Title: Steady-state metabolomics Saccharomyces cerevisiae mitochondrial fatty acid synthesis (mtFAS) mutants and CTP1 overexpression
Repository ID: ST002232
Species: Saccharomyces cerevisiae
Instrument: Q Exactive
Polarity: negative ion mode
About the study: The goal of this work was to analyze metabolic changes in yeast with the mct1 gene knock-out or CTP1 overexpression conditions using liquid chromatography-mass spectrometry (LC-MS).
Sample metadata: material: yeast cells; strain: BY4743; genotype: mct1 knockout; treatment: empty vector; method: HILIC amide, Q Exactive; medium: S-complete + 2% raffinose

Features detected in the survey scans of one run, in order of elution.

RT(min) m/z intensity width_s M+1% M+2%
1.97 258.153 1.4e6 3 - -
1.98 326.093 3.7e6 4 - -
1.98 404.257 3.3e6 2 - -
1.98 151.040 1.6e6 16 - -
1.99 129.056 8.0e6 4 - -
1.99 135.971 4.1e6 4 - -
1.99 121.029 3.2e6 4 - -
1.99 132.040 3.0e6 2 - -
1.99 136.015 1.5e6 12 - -
1.99 150.067 8.9e6 10 - -
1.99 82.030 7.1e6 3 - -
1.99 82.041 6.7e6 2 - -
1.99 174.042 2.9e6 2 - -
1.99 173.118 2.8e6 4 - -
1.99 92.034 1.7e6 17 - -
1.99 202.110 1.7e6 10 - -
1.99 133.056 1.5e6 5 - -
1.99 211.063 1.4e6 12 - -
1.99 216.053 1.4e6 16 - -
1.99 209.058 1.4e6 14 - -
1.99 226.093 1.3e6 12 - -
1.99 228.100 1.3e6 7 - -
2.00 188.058 4.8e6 5 - -
2.00 224.094 4.0e6 11 - -
2.00 266.116 3.4e6 4 - -
2.00 238.085 2.8e6 2 - -
2.00 222.078 2.5e6 5 - -
2.00 242.105 2.4e6 3 - -
2.00 244.137 2.3e6 4 - -
2.00 226.110 2.0e6 13 - -
2.00 291.111 1.9e6 2 - -
2.00 279.111 1.9e6 4 - -
2.00 262.085 1.9e6 3 - -
2.00 263.105 1.7e6 8 - -
2.00 317.127 1.6e6 2 - -
2.00 151.099 1.6e6 10 - -
2.00 224.058 1.5e6 8 - -
2.00 224.065 1.4e6 3 - -
2.00 265.121 1.4e6 18 - -
2.00 238.073 1.4e6 11 - -
2.00 147.040 1.4e6 8 - -
2.00 290.116 1.3e6 11 - -
2.00 188.047 1.3e6 4 - -
2.00 107.038 3.2e6 2 - -
2.00 124.015 2.7e6 2 - -
2.00 176.047 2.6e6 7 - -
2.00 235.074 2.2e6 11 - -
2.00 105.034 1.4e6 4 - -
2.00 114.010 1.3e6 2 - -
2.00 133.016 1.3e6 4 - -
2.00 92.029 1.3e6 7 - -
2.01 82.030 6.7e6 2 - -
2.01 337.096 7.6e6 2 - -
2.01 343.285 4.6e6 4 - -
2.01 179.072 2.7e6 4 - -
2.01 316.159 1.4e6 2 - -
2.02 223.061 9.3e6 4 - -
2.02 256.192 5.0e6 3 - -
2.02 489.213 3.6e6 3 - -
2.02 472.197 3.3e6 3 - -
2.02 158.061 2.7e6 4 - -
2.02 200.072 2.6e6 3 - -
2.02 441.337 1.8e6 3 - -
2.02 177.092 1.5e6 3 - -
2.02 285.243 5.6e6 3 22 -
2.02 241.181 3.6e6 3 - -
2.02 580.187 1.5e6 2 - -
2.03 230.086 6.0e6 3 - -
2.03 82.041 4.6e6 1 - -
2.03 311.223 2.8e6 5 - -
2.03 89.007 2.1e6 4 - -
2.03 389.291 1.5e6 3 - -
2.03 184.044 5.4e6 4 - -
2.03 629.169 3.9e6 3 24 -
2.03 293.212 2.3e6 4 - -
2.04 175.099 1.9e6 10 - -
2.04 294.111 1.8e6 8 - -
2.04 370.083 1.6e6 4 - -
2.04 268.132 1.5e6 3 - -
2.04 292.131 1.4e6 4 - -
2.04 308.096 1.3e6 3 - -
2.04 176.998 1.3e6 6 - -
2.04 228.034 1.7e6 3 - -
2.04 121.030 1.5e6 2 - -
2.05 291.044 8.5e6 3 13 -
2.05 82.041 4.8e6 1 - -
2.05 365.164 4.0e6 4 - -
2.05 509.288 2.6e6 4 - -
2.05 288.226 2.4e6 4 - -
2.05 250.085 2.1e6 3 - -
2.05 253.121 2.1e6 11 - -
2.05 275.079 2.1e6 3 - -
2.05 238.110 1.6e6 11 - -
2.05 209.083 1.6e6 9 - -
2.05 231.089 1.5e6 5 - -
2.05 199.099 1.5e6 15 - -
2.05 251.068 1.4e6 4 - -
2.05 279.100 1.4e6 2 - -
2.05 376.226 2.1e6 4 - -
2.06 209.155 5.8e6 3 - -
